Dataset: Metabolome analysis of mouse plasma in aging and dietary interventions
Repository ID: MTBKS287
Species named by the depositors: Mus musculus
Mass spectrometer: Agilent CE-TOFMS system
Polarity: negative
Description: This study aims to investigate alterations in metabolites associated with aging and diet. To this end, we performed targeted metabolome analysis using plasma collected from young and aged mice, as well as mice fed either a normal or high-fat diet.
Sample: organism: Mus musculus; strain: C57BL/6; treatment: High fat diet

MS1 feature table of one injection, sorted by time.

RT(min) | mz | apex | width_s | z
13.09 | 92.609 | 1.6e3 | 6 | -
13.10 | 120.173 | 7.3e3 | 17 | -
13.10 | 65.998 | 1.5e3 | 57 | -
13.11 | 58.771 | 4.2e3 | 11 | -
13.11 | 118.172 | 1.9e3 | 8 | -
13.11 | 61.454 | 1.8e3 | 13 | -
13.12 | 58.611 | 3.7e3 | 7 | -
13.13 | 60.700 | 3.4e3 | 3 | -
13.13 | 61.879 | 1.5e3 | 6 | -
13.14 | 77.022 | 1.9e3 | 8 | -
13.15 | 60.600 | 3.4e3 | 5 | -
13.15 | 124.035 | 2.0e3 | 10 | -
13.17 | 92.133 | 1.1e4 | 14 | -
13.17 | 61.226 | 2.3e3 | 9 | -
13.18 | 152.063 | 1.9e3 | 5 | -
13.18 | 150.048 | 1.6e3 | 84 | -
13.20 | 119.771 | 9.2e3 | 9 | -
13.20 | 60.166 | 6.8e3 | 13 | -
13.20 | 120.874 | 2.6e3 | 5 | -
13.22 | 92.217 | 4.6e3 | 7 | -
13.22 | 94.015 | 4.4e3 | 19 | -
13.22 | 60.854 | 2.7e3 | 5 | -
13.22 | 152.059 | 1.7e3 | 17 | -
13.22 | 72.993 | 1.6e3 | 28 | -
13.23 | 58.967 | 4.4e3 | 5 | -
13.23 | 124.040 | 1.9e3 | 5 | -
13.24 | 144.995 | 2.4e3 | 29 | -
13.28 | 92.133 | 1.0e4 | 5 | -
13.28 | 94.018 | 4.1e3 | 7 | -
13.29 | 121.149 | 2.7e3 | 7 | -
13.29 | 121.227 | 2.3e3 | 5 | -
13.30 | 60.654 | 3.4e3 | 5 | -
13.30 | 61.468 | 1.9e3 | 3 | -
13.31 | 122.042 | 2.6e3 | 8 | -
13.31 | 118.299 | 1.9e3 | 7 | -
13.31 | 682.021 | 1.6e3 | 27 | -
13.31 | 61.737 | 1.5e3 | 9 | -
13.32 | 60.184 | 6.6e3 | 9 | -
13.33 | 60.382 | 4.6e3 | 6 | -
13.33 | 344.977 | 1.5e3 | 53 | -
